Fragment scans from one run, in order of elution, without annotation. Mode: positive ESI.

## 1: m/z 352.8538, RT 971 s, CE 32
88.311 : 100

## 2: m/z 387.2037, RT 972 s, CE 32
313.209 : 100; 131.001 : 88; 209.083 : 80; 189.005 : 80; 173.011 : 73; 174.990 : 56; 181.052 : 54; 295.194 : 44; 203.022 : 42; 149.011 : 40; 373.252 : 38; 187.026 : 37; 148.974 : 37; 331.174 : 34; 158.996 : 34; 170.996 : 34; 145.016 : 32; 116.984 : 31; 233.033 : 31; 195.068 : 28; 185.012 : 27; 177.006 : 27; 191.022 : 26; 157.016 : 25; 167.037 : 23; 143.000 : 21; 201.043 : 20; 231.014 : 20; 217.037 : 18; 166.986 : 17; 247.048 : 17; 199.029 : 15; 153.020 : 15; 171.032 : 14; 205.001 : 14; 349.189 : 14

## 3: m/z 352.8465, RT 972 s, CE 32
353.266 : 100; 353.061 : 1

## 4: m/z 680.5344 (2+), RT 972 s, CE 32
350.258 : 100; 298.310 : 77; 350.759 : 24; 231.143 : 13; 112.028 : 7; 313.204 : 6; 295.195 : 5; 223.050 : 5; 102.091 : 5; 387.242 : 5; 131.002 : 3; 515.392 : 3

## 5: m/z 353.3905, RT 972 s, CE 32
88.311 : 100; 302.824 : 68; 90.051 : 57

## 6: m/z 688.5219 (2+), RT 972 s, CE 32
313.274 : 100; 403.218 : 37; 358.244 : 35; 239.238 : 33; 329.179 : 33; 697.469 : 27; 385.205 : 25; 357.745 : 22; 311.170 : 21; 95.086 : 20; 314.277 : 19; 477.250 : 16; 715.477 : 13; 164.985 : 11; 402.216 : 10; 623.425 : 10; 146.976 : 10; 109.102 : 10; 459.235 : 9; 97.101 : 8; 896.497 : 8; 386.203 : 7; 257.246 : 7; 100.176 : 7; 835.200 : 7; 203.793 : 6; 238.026 : 6; 123.118 : 6; 124.398 : 6

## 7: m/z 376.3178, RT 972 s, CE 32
376.320 : 100; 330.179 : 6; 296.951 : 2; 312.171 : 2; 310.148 : 1; 348.198 : 1; 202.872 : 1; 94.073 : 1; 278.943 : 1; 348.410 : 1; 253.980 : 1; 85.902 : 1

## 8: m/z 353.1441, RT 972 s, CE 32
237.897 : 100; 227.261 : 99; 89.049 : 98; 78.934 : 82

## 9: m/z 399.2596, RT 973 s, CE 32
161.030 : 100; 399.259 : 32; 133.035 : 11; 143.020 : 4; 313.270 : 3; 385.222 : 3; 315.235 : 3

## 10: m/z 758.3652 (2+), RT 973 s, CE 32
598.891 : 100; 596.896 : 48; 599.892 : 42; 439.916 : 32; 917.845 : 22; 918.842 : 15; 405.874 : 14; 755.876 : 13; 597.906 : 12; 916.842 : 12; 184.073 : 12; 453.929 : 12; 437.916 : 11; 600.891 : 10; 435.923 : 10; 612.889 : 9; 440.913 : 9; 584.900 : 9; 613.904 : 9; 291.804 : 8; 594.893 : 8; 772.866 : 7; 307.805 : 7; 397.904 : 7; 538.869 : 6; 423.886 : 6; 919.824 : 6; 595.899 : 6; 539.872 : 6; 303.804 : 6; 771.866 : 6; 308.811 : 6; 395.899 : 5; 756.859 : 5; 380.740 : 5; 302.799 : 5

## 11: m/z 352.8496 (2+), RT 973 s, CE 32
123.692 : 100; 71.905 : 95; 122.330 : 95

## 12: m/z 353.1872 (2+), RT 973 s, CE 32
207.925 : 100; 51.838 : 82

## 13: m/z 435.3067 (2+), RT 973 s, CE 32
184.074 : 100; 196.976 : 53; 313.273 : 52; 425.802 : 33; 389.201 : 33; 264.269 : 29; 168.980 : 18; 426.800 : 18; 152.986 : 17; 426.303 : 15; 314.278 : 13; 86.097 : 11; 235.028 : 11; 195.978 : 10; 211.080 : 10; 256.005 : 9; 249.043 : 8; 333.173 : 8; 136.954 : 7; 178.966 : 7; 150.971 : 7; 417.194 : 6; 265.271 : 6; 315.168 : 6; 183.049 : 6; 175.007 : 6; 95.086 : 6; 81.070 : 5; 185.079 : 4; 125.000 : 4; 69.070 : 4; 351.182 : 4; 668.543 : 4; 71.085 : 4; 195.067 : 4; 172.991 : 4

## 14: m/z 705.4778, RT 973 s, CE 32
184.073 : 100; 355.193 : 53; 393.208 : 40; 302.829 : 34; 407.215 : 32; 266.220 : 28; 639.130 : 27; 302.756 : 26; 149.158 : 24

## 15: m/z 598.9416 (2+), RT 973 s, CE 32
453.933 : 100; 439.917 : 85; 435.922 : 81; 405.875 : 73; 425.299 : 49; 291.806 : 43; 538.867 : 43; 423.888 : 42; 307.800 : 39; 184.074 : 32; 380.741 : 31; 303.807 : 30; 434.309 : 26; 273.799 : 25; 331.806 : 25; 512.854 : 24; 536.860 : 24; 556.890 : 23; 422.909 : 22; 203.882 : 21; 349.810 : 20; 274.807 : 20; 526.842 : 20; 397.906 : 19; 408.737 : 19; 302.798 : 19; 433.814 : 18; 317.823 : 18; 375.827 : 18; 308.808 : 18; 494.841 : 17; 290.799 : 17; 467.919 : 17; 498.838 : 16; 276.947 : 16; 264.268 : 16

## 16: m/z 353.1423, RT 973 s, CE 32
88.311 : 100; 88.321 : 94; 321.103 : 66

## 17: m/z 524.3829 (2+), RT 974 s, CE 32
184.074 : 100; 104.107 : 63; 86.097 : 10; 506.364 : 10; 125.000 : 5; 339.293 : 5; 302.782 : 2; 471.193 : 2

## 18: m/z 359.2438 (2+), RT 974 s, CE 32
405.214 : 100; 313.204 : 72; 95.086 : 61; 106.658 : 58; 123.117 : 57; 71.085 : 54; 78.779 : 49; 82.019 : 49; 55.167 : 47; 69.171 : 46

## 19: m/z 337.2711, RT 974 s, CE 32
218.867 : 100; 220.884 : 93; 202.873 : 88; 290.963 : 74; 308.979 : 60; 219.875 : 28; 308.906 : 27; 242.907 : 26; 201.868 : 24; 208.886 : 22; 258.868 : 22; 234.903 : 21; 99.063 : 20; 230.869 : 20; 203.878 : 18; 80.948 : 15; 221.883 : 14; 67.935 : 14; 322.916 : 14; 320.961 : 13; 51.940 : 13; 309.978 : 12; 190.875 : 12; 272.950 : 11; 216.888 : 11; 202.910 : 9; 276.945 : 9; 95.086 : 9; 217.860 : 9; 305.251 : 9; 84.939 : 8

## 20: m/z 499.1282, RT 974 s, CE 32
499.128 : 100; 80.948 : 2

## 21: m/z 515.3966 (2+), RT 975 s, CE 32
302.779 : 100; 104.107 : 95; 80.949 : 66; 99.350 : 56; 166.929 : 52; 134.162 : 49

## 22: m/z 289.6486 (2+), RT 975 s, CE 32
106.086 : 100; 256.004 : 57; 88.076 : 51; 57.070 : 39; 107.090 : 38; 71.086 : 32; 312.029 : 25; 271.284 : 24; 232.110 : 22; 330.042 : 20; 289.651 : 18; 85.101 : 18; 104.107 : 17; 252.956 : 15; 95.085 : 15; 70.065 : 14; 89.079 : 14; 149.548 : 12; 237.990 : 12; 109.101 : 12; 72.318 : 11; 156.517 : 11; 240.099 : 10; 81.070 : 10; 196.930 : 9; 233.113 : 9; 344.017 : 8; 156.020 : 7; 72.327 : 7; 72.089 : 7; 67.054 : 7

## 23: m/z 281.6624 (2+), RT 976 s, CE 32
148.532 : 100; 281.663 : 80; 157.538 : 76; 250.178 : 44; 184.074 : 32; 129.524 : 29; 104.107 : 24; 272.657 : 23; 112.991 : 16; 299.191 : 15; 299.064 : 15; 164.546 : 14; 57.070 : 12; 120.520 : 10; 240.102 : 10; 95.086 : 10; 56.965 : 9; 71.086 : 8; 69.070 : 8; 341.236 : 8; 86.096 : 8; 273.162 : 8; 238.895 : 7; 210.972 : 7; 213.954 : 7; 296.059 : 7; 81.070 : 7; 83.086 : 7; 247.246 : 6; 165.093 : 6; 97.101 : 6; 85.101 : 6; 149.035 : 6; 158.042 : 6; 109.103 : 6; 131.001 : 6

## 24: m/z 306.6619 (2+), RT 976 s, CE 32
240.099 : 100; 314.030 : 93; 256.015 : 64; 57.070 : 64; 315.028 : 54; 95.085 : 54; 71.086 : 51; 220.884 : 50; 259.001 : 44; 221.884 : 43; 219.869 : 38; 202.873 : 38; 85.101 : 37; 333.037 : 36; 203.872 : 35; 290.148 : 35; 109.101 : 33; 312.025 : 32; 104.107 : 28; 186.031 : 27; 81.070 : 26; 332.041 : 26; 218.867 : 24; 330.032 : 23; 158.018 : 21; 83.086 : 20; 309.976 : 20; 291.149 : 19; 97.101 : 19; 86.096 : 17; 291.965 : 17; 282.142 : 17; 73.065 : 17; 313.032 : 16; 258.003 : 16; 257.008 : 16

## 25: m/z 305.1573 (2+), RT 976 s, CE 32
305.159 : 100; 220.884 : 40; 218.868 : 32; 202.873 : 32; 256.003 : 17; 290.961 : 17; 308.973 : 16; 312.030 : 11; 289.648 : 10; 219.874 : 10; 201.866 : 8; 203.879 : 7; 330.042 : 7; 67.935 : 7; 149.549 : 6; 234.899 : 6; 240.098 : 6; 242.906 : 6; 57.070 : 5; 71.086 : 5; 95.085 : 5; 156.519 : 5; 104.107 : 5; 216.955 : 5; 85.101 : 4; 280.645 : 4; 289.150 : 4; 252.954 : 4; 216.889 : 4; 221.885 : 4; 81.070 : 4; 230.868 : 4; 51.940 : 3; 357.208 : 3; 184.864 : 3; 156.021 : 3

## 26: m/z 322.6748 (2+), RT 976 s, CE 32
308.935 : 100; 314.030 : 87; 208.884 : 81; 256.024 : 48; 240.099 : 48; 190.873 : 47; 332.039 : 24; 206.869 : 23; 95.086 : 23; 71.086 : 22; 57.070 : 22; 72.937 : 22; 290.922 : 21; 218.866 : 19; 220.885 : 17; 224.878 : 17; 84.938 : 16; 315.030 : 15; 290.650 : 15; 185.533 : 14; 85.101 : 14; 258.006 : 13; 109.101 : 13; 272.987 : 12; 81.070 : 12; 248.881 : 11; 299.655 : 11; 312.017 : 11; 104.107 : 10; 97.101 : 10; 83.086 : 10; 330.023 : 9; 191.882 : 9; 267.270 : 9; 291.151 : 9; 102.949 : 9

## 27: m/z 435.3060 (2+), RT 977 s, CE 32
184.073 : 100; 425.803 : 35; 264.268 : 26; 426.802 : 17; 426.303 : 15; 86.096 : 14; 256.003 : 10; 271.983 : 10; 313.275 : 8; 265.272 : 6; 196.977 : 5; 125.000 : 4; 95.085 : 4; 181.054 : 4; 259.000 : 4; 71.086 : 4; 185.078 : 3; 69.070 : 3; 272.983 : 3; 104.108 : 3; 215.958 : 3; 83.085 : 3; 425.681 : 3; 273.992 : 3; 668.527 : 3; 184.103 : 2; 669.536 : 2; 167.036 : 2; 389.200 : 2; 85.100 : 2; 67.055 : 2; 81.070 : 2

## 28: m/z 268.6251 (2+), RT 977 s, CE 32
213.956 : 100; 57.070 : 27; 195.946 : 26; 95.085 : 24; 71.086 : 24; 108.959 : 21; 226.940 : 20; 212.959 : 20; 200.897 : 19; 222.954 : 19; 211.960 : 18; 69.070 : 14; 109.101 : 14; 240.962 : 13; 81.070 : 12; 85.101 : 12; 170.915 : 12; 83.085 : 11; 97.101 : 10; 216.894 : 10; 214.911 : 9; 253.985 : 9; 239.966 : 9; 106.943 : 9; 67.054 : 9; 107.962 : 8; 123.118 : 8; 213.002 : 8; 493.198 : 7; 194.993 : 7; 194.951 : 7; 80.948 : 7; 492.209 : 7; 199.891 : 7; 216.522 : 7; 96.089 : 6

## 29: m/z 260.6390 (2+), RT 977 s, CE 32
477.233 : 100; 219.874 : 98; 216.041 : 57; 220.883 : 55; 136.931 : 53; 246.054 : 47; 201.866 : 42; 247.050 : 39; 210.969 : 37; 213.960 : 36; 203.937 : 33; 154.943 : 31; 202.871 : 31; 192.957 : 30; 217.040 : 28; 218.870 : 27; 478.234 : 23; 302.803 : 21; 172.951 : 21; 65.279 : 20; 168.924 : 20; 185.927 : 20; 246.951 : 19; 171.100 : 19; 186.934 : 19; 459.227 : 18; 65.285 : 18; 228.982 : 18; 203.884 : 17; 83.930 : 16; 231.968 : 16; 66.008 : 15; 216.089 : 14; 67.934 : 14; 102.947 : 13; 113.968 : 12

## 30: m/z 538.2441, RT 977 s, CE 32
271.983 : 100; 215.957 : 46; 213.941 : 28; 538.241 : 16; 228.941 : 10; 269.967 : 9; 216.953 : 7; 185.946 : 6; 272.980 : 5; 253.971 : 5; 241.972 : 5; 243.929 : 4; 184.074 : 4

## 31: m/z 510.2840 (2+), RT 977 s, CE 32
271.983 : 100; 341.306 : 91; 538.248 : 51; 215.956 : 48; 213.947 : 25; 539.238 : 23; 216.955 : 20; 269.977 : 19; 342.312 : 19; 272.986 : 16; 362.933 : 11; 306.904 : 10; 482.335 : 10; 536.240 : 9; 464.315 : 9; 71.086 : 8; 228.940 : 8; 478.230 : 8; 310.307 : 7; 537.248 : 7; 896.460 : 6; 95.086 : 6; 463.913 : 5; 72.081 : 5; 841.556 : 5; 959.495 : 5; 447.978 : 5; 467.876 : 5; 77.085 : 5; 152.148 : 5; 226.945 : 5

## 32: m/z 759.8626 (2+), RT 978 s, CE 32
598.891 : 100; 599.893 : 35; 439.916 : 32; 184.073 : 29; 757.865 : 20; 405.873 : 12; 435.923 : 12; 453.929 : 11; 600.893 : 11; 920.846 : 10; 596.893 : 9; 440.917 : 8; 759.866 : 7; 584.900 : 7; 397.904 : 7; 291.805 : 6; 538.869 : 6; 612.890 : 6; 465.236 : 6; 526.291 : 6; 307.802 : 5; 921.817 : 4; 556.882 : 4; 423.886 : 4; 303.805 : 4; 512.852 : 4; 597.893 : 4; 437.915 : 4; 331.804 : 4; 377.879 : 4; 380.736 : 4; 317.820 : 4; 308.807 : 3; 585.901 : 3; 406.883 : 3; 454.930 : 3

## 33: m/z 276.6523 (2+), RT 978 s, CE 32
235.169 : 100; 208.883 : 72; 477.228 : 72; 190.873 : 34; 72.937 : 27; 147.991 : 25; 206.869 : 23; 136.932 : 23; 478.226 : 20; 210.969 : 18; 191.882 : 18; 224.880 : 17; 80.948 : 16; 154.941 : 15; 459.220 : 14; 179.108 : 14; 236.880 : 14; 294.957 : 12; 248.933 : 12; 230.918 : 11; 84.938 : 11; 90.949 : 11; 187.098 : 11; 220.884 : 11; 207.878 : 10; 221.884 : 10; 252.874 : 10; 192.957 : 10; 222.894 : 9; 134.117 : 9; 55.935 : 9; 102.949 : 9; 229.955 : 9; 218.871 : 9; 209.892 : 9; 261.984 : 8

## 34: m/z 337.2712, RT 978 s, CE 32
218.867 : 100; 220.884 : 84; 202.873 : 66; 308.973 : 66; 290.964 : 61; 219.871 : 26; 203.879 : 18; 201.867 : 17; 322.932 : 16; 216.889 : 16; 242.905 : 16; 234.901 : 16; 208.885 : 15; 308.903 : 15; 67.935 : 13; 248.877 : 12; 258.864 : 11; 230.868 : 10; 302.780 : 10; 302.947 : 9; 335.165 : 9; 51.940 : 8; 320.959 : 8; 80.949 : 8; 272.956 : 8; 309.971 : 8; 190.876 : 8; 95.086 : 7; 162.208 : 6; 218.910 : 6; 221.887 : 6; 246.220 : 6; 201.992 : 6; 236.876 : 5; 304.983 : 5

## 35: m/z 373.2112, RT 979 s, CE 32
373.209 : 100; 283.263 : 17; 284.268 : 6; 80.948 : 2; 341.181 : 1; 97.129 : 1

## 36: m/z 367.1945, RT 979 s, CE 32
338.927 : 100; 56.965 : 99; 80.948 : 65; 105.001 : 42; 139.055 : 39; 71.951 : 36; 93.995 : 35

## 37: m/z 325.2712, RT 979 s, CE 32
325.272 : 100; 220.884 : 15; 202.874 : 15; 296.953 : 13; 308.972 : 9; 218.868 : 9; 290.964 : 8; 314.965 : 7; 278.942 : 5; 80.948 : 5; 203.878 : 4; 84.937 : 3; 201.866 : 3; 67.935 : 3; 219.875 : 3; 221.885 : 2; 234.901 : 2; 230.870 : 2; 242.906 : 2; 309.976 : 2; 310.952 : 2; 184.862 : 1; 102.949 : 1; 144.995 : 1; 272.952 : 1; 216.894 : 1; 297.947 : 1; 315.966 : 1; 145.966 : 1; 291.962 : 1; 216.852 : 1; 127.955 : 1; 144.958 : 1; 116.965 : 1; 83.929 : 1; 260.938 : 1

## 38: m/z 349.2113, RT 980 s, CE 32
272.981 : 100; 320.956 : 59; 200.877 : 39; 302.943 : 38; 139.015 : 35; 216.872 : 34; 218.888 : 32; 228.874 : 17; 60.979 : 15

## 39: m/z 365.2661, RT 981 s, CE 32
336.932 : 100; 218.868 : 63; 202.874 : 28; 220.883 : 26; 318.919 : 24; 337.933 : 19; 334.162 : 13; 230.867 : 10; 138.056 : 10; 80.948 : 9; 219.871 : 9; 203.876 : 7; 218.911 : 6; 302.814 : 6; 333.161 : 6; 308.929 : 5; 72.058 : 5; 200.860 : 5; 221.882 : 5; 125.140 : 4; 248.878 : 4; 65.894 : 4

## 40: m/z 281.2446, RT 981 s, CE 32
208.883 : 100; 281.247 : 100; 165.090 : 91; 80.947 : 80; 250.175 : 74; 226.893 : 72; 180.888 : 71; 81.070 : 65; 238.892 : 65; 245.227 : 62; 225.886 : 55; 95.086 : 49; 69.070 : 48; 83.085 : 46; 218.999 : 45; 142.124 : 44; 71.085 : 41; 100.945 : 41; 97.101 : 39; 189.180 : 38

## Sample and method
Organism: Homo sapiens
MS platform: Thermo Q Exactive HF-X Orbitrap
Study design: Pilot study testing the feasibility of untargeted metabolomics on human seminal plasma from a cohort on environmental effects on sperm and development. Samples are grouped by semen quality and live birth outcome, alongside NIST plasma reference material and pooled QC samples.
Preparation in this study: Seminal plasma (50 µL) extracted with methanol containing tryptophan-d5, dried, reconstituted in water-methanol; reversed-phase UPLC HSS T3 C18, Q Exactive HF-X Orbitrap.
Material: seminal plasma
Clinical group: normal semen quality
Birth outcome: Not-live birth
Sample: seminal quality: NSQ
Project: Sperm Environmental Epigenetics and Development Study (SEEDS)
